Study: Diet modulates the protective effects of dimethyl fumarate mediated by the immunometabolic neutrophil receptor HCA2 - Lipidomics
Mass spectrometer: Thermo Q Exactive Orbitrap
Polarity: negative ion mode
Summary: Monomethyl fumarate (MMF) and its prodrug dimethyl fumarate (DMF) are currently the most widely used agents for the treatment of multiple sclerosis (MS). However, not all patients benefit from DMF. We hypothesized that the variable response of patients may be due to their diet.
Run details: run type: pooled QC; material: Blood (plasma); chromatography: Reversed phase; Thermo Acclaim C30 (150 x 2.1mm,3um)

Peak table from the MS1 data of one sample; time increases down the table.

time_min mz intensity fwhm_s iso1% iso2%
8.14 719.488 4.2e4 12 - -
8.14 918.500 3.2e4 11 - -
8.14 926.593 2.8e4 12 - -
8.17 726.532 5.7e4 9 - -
8.19 995.514 1.6e5 10 56 24
8.19 1543.834 1.5e5 11 48 -
8.19 1610.817 7.3e4 8 121 43
8.19 1267.458 4.6e4 10 - -
8.19 534.926 4.1e4 15 - -
8.22 956.490 3.6e5 12 51 17
8.22 927.525 3.0e5 10 48 21
8.22 838.562 3.0e5 19 53 -
8.22 1024.476 2.5e5 12 52 18
8.22 1092.463 1.6e5 12 54 22
8.22 1063.501 1.3e5 10 53 -
8.22 1160.450 1.2e5 8 53 -
8.22 1131.487 1.1e5 10 48 -
8.22 1296.426 7.4e4 8 - -
8.22 1199.473 7.2e4 10 - -
8.22 909.552 5.7e4 7 - -
8.22 1082.442 5.6e4 10 - -
8.22 1364.418 5.5e4 10 - -
8.22 1014.450 5.3e4 6 45 -
8.22 946.463 5.0e4 8 61 -
8.22 906.550 4.2e4 10 - -
8.22 905.492 4.0e4 6 - -
8.22 1335.447 3.6e4 8 - -
8.22 615.945 3.6e4 18 - -
8.22 670.902 3.3e4 10 - -
8.22 835.599 2.9e4 6 - -
8.25 804.520 1.1e5 14 - -
8.25 1228.436 7.6e4 8 54 -
8.25 656.886 6.7e4 12 - -
8.25 878.474 6.3e4 12 51 49
8.25 602.914 4.7e4 15 - -
8.25 452.923 4.7e4 12 - -
8.25 1198.441 3.2e4 10 - -
8.25 646.858 3.1e4 8 - -
8.25 974.538 3.0e4 8 - -
8.25 809.518 3.0e4 8 - -
8.27 1004.509 3.2e5 11 51 18
8.27 1072.496 2.6e5 11 46 19
8.27 738.509 2.4e5 12 51 -
8.27 1140.485 1.8e5 11 48 26
8.27 856.534 1.5e5 11 - -
8.27 924.521 1.3e5 9 - -
8.27 784.551 1.3e5 11 36 -
8.27 1208.473 1.1e5 11 69 33
8.27 1276.460 7.8e4 11 66 -
8.27 1060.497 7.3e4 7 59 -
8.27 1128.485 6.8e4 7 - -
8.27 1344.445 5.0e4 10 - -
8.27 1062.466 4.8e4 9 - -
8.27 724.874 4.6e4 12 - -
8.27 1266.427 4.0e4 9 - -
8.27 1154.500 3.9e4 7 - -
8.27 790.511 3.8e4 12 - -
8.27 1412.436 3.7e4 10 - -
8.27 973.480 3.4e4 7 - -
8.27 845.520 3.2e4 8 - -
8.27 510.882 2.9e4 12 - -
8.27 683.933 2.9e4 9 - -
8.30 728.525 2.1e5 12 - -
8.30 1243.764 1.6e5 7 85 -
8.30 914.519 1.4e5 7 - -
8.30 1276.705 1.2e5 7 - -
8.30 992.509 9.6e4 12 49 -
8.30 1289.771 7.1e4 7 86 -
8.30 1050.496 4.8e4 10 - -
8.30 1150.432 4.7e4 10 - -
8.30 769.504 4.1e4 7 - -
8.35 1266.676 8.9e4 7 - -
8.35 982.508 8.0e4 7 - -
8.38 1190.498 3.8e5 19 53 -
8.38 849.614 3.8e5 12 - -
8.38 1258.484 2.4e5 21 77 -
8.38 1032.525 2.1e5 16 69 33
8.38 1132.466 1.7e5 16 - -
8.38 1100.513 1.5e5 12 - -
8.38 1112.481 1.2e5 26 - -
8.38 1326.473 1.1e5 21 - -
8.38 1088.507 1.1e5 21 - -
8.38 1057.536 1.0e5 10 - -
8.42 964.538 3.3e5 16 72 19
8.42 996.491 2.8e5 10 - -
8.42 1702.109 2.8e5 10 109 -
8.42 1044.491 2.1e5 16 39 -
8.42 1606.104 2.0e5 10 - -
8.42 1064.479 1.7e5 18 - -
8.42 1786.079 1.1e5 24 - -
8.42 1810.075 1.0e5 13 - -
8.42 1204.516 8.7e4 21 - -
8.47 908.519 3.6e5 16 50 46
8.47 737.538 3.4e5 15 41 -
8.47 1928.067 3.3e5 11 89 50
8.47 1825.072 3.3e5 15 109 66
8.47 761.585 3.2e5 15 - -
8.47 932.564 3.2e5 15 47 -
8.47 976.507 2.9e5 16 52 -
8.47 1586.106 2.7e5 11 105 -
